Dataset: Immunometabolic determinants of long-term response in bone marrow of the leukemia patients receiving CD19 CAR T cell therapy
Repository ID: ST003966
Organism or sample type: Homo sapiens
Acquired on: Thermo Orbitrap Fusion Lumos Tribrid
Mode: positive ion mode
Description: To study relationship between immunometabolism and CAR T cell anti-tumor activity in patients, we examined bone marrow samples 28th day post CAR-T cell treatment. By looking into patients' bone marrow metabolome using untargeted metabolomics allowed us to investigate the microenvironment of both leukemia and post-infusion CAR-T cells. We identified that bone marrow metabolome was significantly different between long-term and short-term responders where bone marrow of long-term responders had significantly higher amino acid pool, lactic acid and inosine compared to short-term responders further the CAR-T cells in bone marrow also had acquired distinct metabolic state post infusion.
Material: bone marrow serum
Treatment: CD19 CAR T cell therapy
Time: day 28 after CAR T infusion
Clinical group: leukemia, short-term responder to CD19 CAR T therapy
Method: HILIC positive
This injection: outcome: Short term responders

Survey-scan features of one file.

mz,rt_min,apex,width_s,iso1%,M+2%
134.1175,6.33,5.0e5,3,-,-
166.0862,6.33,4.9e5,3,-,-
490.2840,6.33,3.4e5,4,21,-
106.0862,6.36,1.5e6,6,-,-
380.2560,6.36,8.5e5,4,21,-
264.2686,6.36,3.4e5,3,20,-
116.0818,6.36,1.9e5,16,-,-
105.0658,6.37,3.9e5,5,-,-
211.1441,6.37,3.8e5,16,-,-
446.2596,6.37,3.6e5,5,24,-
156.9840,6.37,3.1e5,18,-,-
223.1177,6.37,1.7e5,21,-,-
139.9879,6.38,4.4e5,10,-,-
115.0866,6.38,3.5e5,5,-,-
129.1022,6.39,2.5e5,8,-,-
414.3004,6.40,8.3e5,6,26,-
454.2929,6.40,1.9e5,5,-,-
209.0557,6.41,1.3e6,4,11,-
155.0451,6.41,5.1e5,4,-,-
402.2340,6.41,4.3e5,6,-,-
283.0327,6.41,3.7e5,3,-,-
122.0964,6.41,3.1e5,12,-,-
179.0452,6.41,2.8e5,4,-,-
142.0863,6.42,4.4e5,5,-,-
378.2404,6.42,3.7e5,4,23,-
289.0409,6.42,3.0e5,3,-,-
343.0448,6.42,1.6e5,3,-,-
89.0709,6.44,4.7e5,8,-,-
358.2073,6.44,2.9e5,6,16,-
314.1813,6.44,1.9e5,6,-,-
225.1599,6.44,1.8e5,19,-,-
362.0889,6.45,7.0e5,4,14,-
105.0658,6.45,4.8e5,6,-,-
197.1284,6.45,4.3e5,18,10,-
207.1240,6.45,3.6e5,12,-,-
245.9827,6.45,3.2e5,4,-,-
144.0655,6.45,2.7e5,8,-,-
444.3796,6.45,2.5e5,16,23,-
101.0709,6.45,2.5e5,14,-,-
192.1019,6.45,2.3e5,3,-,-
83.0603,6.46,9.1e5,5,-,-
206.1400,6.46,4.8e5,12,13,-
266.1806,6.46,3.2e5,11,-,-
308.2798,6.46,3.2e5,41,-,-
139.1230,6.46,2.8e5,23,-,-
209.1172,6.46,2.3e5,4,-,-
152.0473,6.46,1.9e5,22,-,-
246.1085,6.46,1.7e5,3,-,-
125.1073,6.47,9.6e5,20,-,-
124.0869,6.47,8.2e5,4,-,-
97.0760,6.47,3.3e5,28,-,-
239.1490,6.47,3.1e5,41,-,-
335.2793,6.47,2.9e5,23,24,-
165.1134,6.47,2.0e5,15,-,-
202.1801,6.47,1.9e5,22,-,-
168.0630,6.47,1.6e5,3,-,-
238.1439,6.47,1.5e5,22,-,-
244.0793,6.48,7.5e5,5,-,-
132.1019,6.48,4.8e5,4,-,-
291.2532,6.48,4.1e5,41,-,-
352.3057,6.48,2.9e5,41,-,-
86.0600,6.48,2.7e5,4,-,-
204.0866,6.48,2.6e5,6,-,-
158.1539,6.48,2.1e5,22,-,-
191.0849,6.49,1.2e6,5,7,5
322.2953,6.49,1.8e5,41,-,-
165.0509,6.49,1.7e5,19,-,-
402.1107,6.50,7.5e5,4,15,-
76.0757,6.50,2.7e5,3,-,-
120.0807,6.50,1.8e5,18,-,-
89.0345,6.51,6.6e5,5,-,-
533.2547,6.51,2.4e5,41,-,-
83.0603,6.52,9.2e5,14,-,-
253.1046,6.52,2.0e5,7,-,-
296.1494,6.53,6.1e5,4,-,-
152.0706,6.53,5.4e5,14,-,-
104.0818,6.54,8.0e5,2,-,-
87.0553,6.54,2.7e5,19,-,-
258.9862,6.54,1.6e5,5,-,-
252.0197,6.55,1.2e6,20,11,-
119.0684,6.55,1.2e6,2,-,-
105.0658,6.55,6.0e5,6,-,-
242.0999,6.55,3.0e5,2,-,-
149.0596,6.55,2.9e5,2,-,-
159.9700,6.55,2.6e5,14,-,-
348.9785,6.55,2.1e5,8,-,-
274.1650,6.55,2.0e5,5,-,-
276.1805,6.56,1.4e6,4,15,-
200.1281,6.56,1.0e6,4,17,-
131.0490,6.56,5.3e5,2,-,-
399.2507,6.56,4.7e5,41,-,-
246.0907,6.56,4.3e5,3,-,-
220.1181,6.56,4.3e5,2,-,-
337.1428,6.56,3.3e5,9,-,-
371.1188,6.56,2.9e5,6,-,-
195.1128,6.56,2.4e5,4,-,-
211.0122,6.56,2.1e5,8,-,-
132.0806,6.57,1.0e6,2,11,-
228.0198,6.57,9.5e5,10,-,-
132.0523,6.57,7.6e5,2,12,-
265.0576,6.57,2.8e5,7,-,-
178.2894,6.57,2.8e5,14,-,-
229.0038,6.57,2.6e5,19,-,-
536.1976,6.57,2.3e5,4,-,-
389.0917,6.57,2.0e5,5,-,-
408.1796,6.57,2.0e5,8,-,-
191.0895,6.57,1.6e5,5,-,-
408.1233,6.57,1.6e5,3,-,-
105.0698,6.57,1.5e5,6,-,-
119.0727,6.57,1.5e5,4,-,-
170.0599,6.58,1.2e6,4,12,-
91.0542,6.58,1.1e6,5,-,-
221.0921,6.58,9.1e5,10,17,-
150.0630,6.58,8.8e5,5,-,-
336.0488,6.58,8.4e5,5,21,-
130.0650,6.58,7.8e5,5,12,-
108.0524,6.58,7.5e5,4,-,-
149.0597,6.58,6.7e5,3,-,-
210.9931,6.58,6.4e5,22,-,-
335.0456,6.58,6.3e5,5,-,-
92.0575,6.58,6.2e5,5,-,-
107.0491,6.58,5.7e5,5,-,-
143.0728,6.58,5.5e5,4,-,-
283.0305,6.58,5.1e5,5,-,-
308.1476,6.58,4.5e5,5,18,-
388.0883,6.58,3.6e5,4,-,-
142.0651,6.58,3.1e5,4,-,-
409.1265,6.58,3.0e5,5,-,-
168.0863,6.58,2.6e5,5,-,-
285.0258,6.58,2.5e5,5,-,-
210.0502,6.58,2.0e5,7,-,-
447.1339,6.58,2.0e5,3,-,-
122.0680,6.58,1.9e5,4,-,-
209.1018,6.58,1.6e5,4,-,-
218.0924,6.59,1.7e6,4,14,-
409.1868,6.59,7.1e5,3,19,-
249.0610,6.59,6.9e5,5,-,-
122.0811,6.59,5.0e5,6,-,-
370.1153,6.59,4.5e5,6,-,-
117.0572,6.59,4.4e5,5,-,-
206.0947,6.59,3.7e5,3,-,-
219.0764,6.59,3.5e5,4,-,-
282.0272,6.59,3.4e5,6,-,-
157.0760,6.59,2.9e5,5,-,-
186.9931,6.59,2.7e5,8,-,-
160.0757,6.59,2.6e5,4,-,-
264.0543,6.59,1.8e5,6,-,-
87.0440,6.59,1.6e5,25,-,-
112.0757,6.59,1.6e5,29,-,-
243.0531,6.60,1.7e6,5,13,7
145.0760,6.60,7.3e5,5,-,-
115.0542,6.60,3.3e5,5,-,-
307.1441,6.60,3.3e5,3,-,-
204.0197,6.60,2.9e5,10,-,-
158.0838,6.60,2.7e5,4,-,-
374.0564,6.60,2.4e5,5,-,-
372.9790,6.60,1.9e5,7,31,-
163.0537,6.60,1.8e5,8,-,-
460.2035,6.60,1.7e5,18,-,-
178.2872,6.60,1.5e5,7,-,-
230.1864,6.61,5.0e5,3,-,-
211.0534,6.61,3.3e5,7,-,-
305.2688,6.61,2.4e5,41,-,-
175.0865,6.61,2.1e5,6,-,-
156.1131,6.61,2.0e5,25,-,-
202.9942,6.61,2.0e5,10,-,-
203.0815,6.61,1.9e5,10,-,-
136.0618,6.61,1.7e5,42,-,-
225.2075,6.61,1.7e5,17,-,-
174.1238,6.61,1.5e5,9,-,-
94.0650,6.62,2.9e5,3,-,-
445.1775,6.62,2.2e5,14,-,-
537.8789,6.62,1.9e5,13,-,-
220.1333,6.62,1.6e5,18,-,-
125.1073,6.62,8.1e5,15,-,-
164.1282,6.62,1.8e5,6,-,-
136.0756,6.63,8.8e5,2,14,-
175.0012,6.63,2.5e5,16,-,-
231.0741,6.64,1.0e6,4,14,-
202.1186,6.64,8.4e5,9,-,-
139.9879,6.64,4.9e5,10,-,-
139.0502,6.64,3.9e5,3,-,-
248.0428,6.65,5.3e5,5,-,-
301.0615,6.65,5.3e5,5,-,-
120.0443,6.65,3.9e5,4,-,-
247.0481,6.65,2.8e5,3,-,-
230.1389,6.65,2.5e5,5,-,-
163.0865,6.65,2.0e5,3,-,-
161.0708,6.65,1.6e5,5,-,-
94.0651,6.66,1.6e6,4,6,-
136.0757,6.66,1.1e6,2,12,-
119.0895,6.66,1.0e6,2,-,-
80.1309,6.66,5.6e5,11,-,-
166.1568,6.66,3.6e5,5,-,-
174.0549,6.66,3.5e5,4,-,-
585.2707,6.66,2.4e5,3,-,-
121.1575,6.66,2.2e5,4,-,-
250.0382,6.66,2.1e5,5,-,-
133.0989,6.66,2.0e5,5,-,-
341.0978,6.66,1.7e5,5,-,-
